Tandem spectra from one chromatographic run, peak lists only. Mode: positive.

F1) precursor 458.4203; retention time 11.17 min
88.1136:100 458.4269:68 398.2891:24 441.3201:11 371.1719:11 102.1313:10 375.2149:10 315.1838:8 423.2149:8 360.9525:7 441.2824:6 424.2419:6 398.3201:6 132.1378:5

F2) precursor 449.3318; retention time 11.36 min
449.3384:100 59.0635:46 350.3408:6 88.1152:4 366.2199:4 389.0287:4 414.3037:4 366.1578:3 366.2035:2 102.1275:2 407.1655:2 389.1229:2 365.2035:2 347.1949:2

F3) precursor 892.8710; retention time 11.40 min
892.8614:100 593.5846:69 619.6000:67 591.5687:20 875.8385:14 647.6301:13 577.5181:10 827.6589:8 857.7054:8 605.5477:6 621.6165:5 563.5396:3 549.4861:3 675.6604:2

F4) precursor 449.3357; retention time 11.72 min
449.3401:100 59.0629:54 350.3433:5 366.2115:4 366.1830:4 88.1123:3 350.2104:3 414.2769:2 388.9742:2 407.2002:2 350.1880:2 345.0224:2 407.2187:1 391.0094:1

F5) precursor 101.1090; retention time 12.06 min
101.1120:100 84.0905:39 56.0608:33 55.0572:19 59.0636:18 83.0870:4 60.0470:2 54.0453:1

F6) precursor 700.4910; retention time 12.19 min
700.4946:100 602.5168:24 580.5352:19 120.9662:1 683.5912:1

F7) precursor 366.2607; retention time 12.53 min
279.0933:100 88.1133:55 366.2556:20 201.0463:11 223.1084:4 324.1947:3 331.2516:3 282.1815:3 349.2044:2

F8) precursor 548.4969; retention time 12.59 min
475.4137:100 419.3532:98 548.5015:97 149.0590:47 167.0705:21 107.0500:21 531.4772:15 489.2513:5 531.4109:4 465.2362:4 163.1130:4 205.1192:3 219.1723:3 531.2719:3

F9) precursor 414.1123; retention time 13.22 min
88.1132:100 414.1135:34 378.9182:25 88.0775:9 102.1286:7 353.9499:6 266.0333:4 302.1472:3 301.1367:3 100.1145:3 336.9044:3

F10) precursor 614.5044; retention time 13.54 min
100.1129:100 579.3756:34 563.3421:28 281.0145:24 597.3865:15 295.0302:11 266.9994:8 309.0482:6 83.0867:6 252.9821:6 597.4557:5 579.5372:5 549.3292:4 551.3098:4

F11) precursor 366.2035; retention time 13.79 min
279.0932:100 88.1135:41 366.2001:31 201.0471:10 223.1083:4 331.2499:3 282.1756:2 181.0632:2

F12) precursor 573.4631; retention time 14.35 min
573.4648:100 59.0628:25 437.2196:5 453.1918:5 253.9887:4 513.1820:3 415.2664:3 261.1122:3 455.2142:3 100.1138:2 468.8329:2 538.3341:2 183.1819:2 252.9750:2

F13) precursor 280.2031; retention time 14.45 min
98.9765:100 150.0266:87 280.2014:87 149.0236:85 202.0497:73 238.1557:49 159.0317:46 158.9960:46 160.0354:41 201.0472:38 160.0032:37 99.9799:31 220.0582:24 252.1697:24

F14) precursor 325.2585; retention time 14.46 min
88.1132:100 264.9910:28 242.1835:28 223.1115:16 238.1544:14 181.0613:14 307.2132:11 223.0804:10 224.1408:10 308.1604:10 199.1433:9 196.1424:9 224.1658:8 182.0583:8

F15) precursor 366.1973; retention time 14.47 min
279.0918:100 88.1131:38 366.1986:31 201.0465:14 223.1097:4 296.9240:4 180.0762:3 100.1128:3 283.1379:2 88.0782:2 295.2051:2 282.1795:2

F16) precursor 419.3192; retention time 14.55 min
149.0240:100 358.9543:35 275.1648:29 314.9685:28 88.1127:26 127.1498:21 71.0878:19 239.1315:13 293.1788:13 336.1622:12 340.9527:10 89.1166:9 85.1037:9 167.0311:9

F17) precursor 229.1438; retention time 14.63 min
170.9678:100 127.9551:77 187.9965:69 128.9573:54 187.1464:37 127.0863:35 168.9805:32 170.0800:31 169.9665:31 210.9914:29 211.1419:27 187.1054:24 187.0797:23 127.0476:22

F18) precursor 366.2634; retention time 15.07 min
279.0935:100 88.1134:49 201.0463:11 223.1060:5 331.2532:2

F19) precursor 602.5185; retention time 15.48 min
88.1136:100 88.0778:24 525.2213:8 537.2502:5 100.1126:3 542.2449:2

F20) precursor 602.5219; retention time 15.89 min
88.1135:100 88.0771:29 212.1175:5 525.2264:4 555.2554:4 542.2742:2 537.2483:2

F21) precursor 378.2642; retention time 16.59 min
279.0941:100 100.1127:20 257.9678:19 256.9644:16 201.0456:10 295.1781:7 297.0088:6 257.9279:4 88.1146:4 318.0295:3 83.0865:2 187.0326:2 295.1415:2 255.9858:2

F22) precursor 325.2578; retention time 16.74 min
88.1133:100 325.2619:78 223.1060:23 238.1546:19 283.1729:16 264.9888:16 242.1864:13 224.1080:12 127.0867:9 84.0826:9 208.1706:8 222.9760:6 308.1721:6 181.0589:6

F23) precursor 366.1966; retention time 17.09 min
279.0937:100 88.1140:39 366.2009:36 201.0457:12 223.1070:7 296.9075:3 324.1977:2 331.9530:2 314.9286:2

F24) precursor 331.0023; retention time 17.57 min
331.0022:100 98.9853:89 176.9895:36 262.9811:36 314.1499:35 252.9960:32 174.9914:17 149.0240:15 248.9638:15 254.9916:14 91.0590:12 287.0008:10 150.0279:9 205.0820:6

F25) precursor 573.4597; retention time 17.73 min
573.4632:100 59.0631:26 261.1105:2 413.2603:2 183.1507:1 100.1123:1 453.1908:1

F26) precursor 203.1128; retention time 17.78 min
82.9996:100 143.0561:81 101.0092:66 203.1114:40 143.0192:35 98.0970:21 161.9688:20 101.9517:17 162.0340:16 190.0353:11 162.0119:11 102.0942:10 186.1186:9 184.9501:8

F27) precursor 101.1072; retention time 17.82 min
84.0907:100 56.0610:83 59.0634:71 55.0579:50 83.0873:8 54.0457:3 60.0458:3

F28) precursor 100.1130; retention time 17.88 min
55.0583:100 83.0883:70 100.1150:59 53.0431:4

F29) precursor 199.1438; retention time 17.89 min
199.1447:100 157.9789:44 98.9763:23 158.0086:19 157.1048:14 157.0895:12 157.9708:6 57.9380:6 115.0882:5 98.9641:5 180.9821:3 116.9498:3

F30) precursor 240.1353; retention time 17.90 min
240.1363:100 127.0891:64 85.0394:23 198.1276:13 139.0108:9 85.0527:5 198.1087:3 149.0256:2

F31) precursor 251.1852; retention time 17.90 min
149.0244:100 251.1883:51 177.0561:51 168.1151:14 102.1302:8 192.1204:8 98.9867:3 88.1153:3

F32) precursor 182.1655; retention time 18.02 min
182.1638:100 84.0807:12 59.0651:9 99.9770:9 140.0820:6 123.0874:5 99.0961:4 98.9893:4 84.0843:4 140.1126:3 98.9759:3 125.1130:2 82.0710:1

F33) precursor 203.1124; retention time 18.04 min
82.9993:100 143.0564:76 143.0172:64 101.0111:49 128.9512:16 119.0414:11 98.9759:5 98.1017:5 161.9707:3 123.0781:3

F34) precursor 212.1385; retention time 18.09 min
212.1411:100 195.1223:49 128.0438:35 170.0929:20 84.0821:14 170.1242:13 133.0862:9 89.0615:9 85.0382:8 168.1530:7 127.0863:6 129.1371:4 177.1280:3 87.0221:2

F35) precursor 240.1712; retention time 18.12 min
127.0874:100 85.0413:54 180.9770:27 223.1194:19 198.0897:14 195.1249:9 84.0820:9 198.1207:8 149.0218:8 170.0931:8 139.0860:7 179.9895:5 198.1568:5 102.0915:4

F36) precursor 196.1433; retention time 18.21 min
154.9786:100 113.9520:81 196.1426:68 112.0513:30 71.9442:26 154.0997:22 69.9631:18 168.1018:11 59.0631:9 179.1257:8 81.0697:7 137.0670:5 54.9458:5

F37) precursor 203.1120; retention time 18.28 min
82.9996:100 143.0573:79 101.0096:62 143.0166:29 102.9671:11 119.0253:5 161.9636:4 161.0909:4 101.9508:4 185.0342:4 170.1060:4 162.0083:4 125.0250:3 124.0290:3

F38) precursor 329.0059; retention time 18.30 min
329.0031:100 98.9852:100 252.9963:51 174.9908:40 251.0017:17 176.9907:16 268.9923:5 80.9741:3 162.9262:3 100.1152:2

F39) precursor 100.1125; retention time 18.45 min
55.0579:100 83.0876:72 100.1138:66 53.0418:4

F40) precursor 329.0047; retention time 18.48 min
98.9845:100 329.0057:94 252.9979:39 174.9927:29 176.9903:27 251.0023:21 240.8840:8 80.9754:8 100.1156:4 256.9632:2

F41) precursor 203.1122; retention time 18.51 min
82.9989:100 101.0094:75 143.0560:65 143.0218:30 203.1140:26 128.9516:16 143.0687:15 102.9695:7 161.0657:7 161.0944:7 101.9737:6 142.9442:5 101.9501:4 125.0249:3

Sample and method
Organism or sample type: Homo sapiens
Clinical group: healthy control
Material: plasma
Method: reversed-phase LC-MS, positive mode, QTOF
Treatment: rest
Title: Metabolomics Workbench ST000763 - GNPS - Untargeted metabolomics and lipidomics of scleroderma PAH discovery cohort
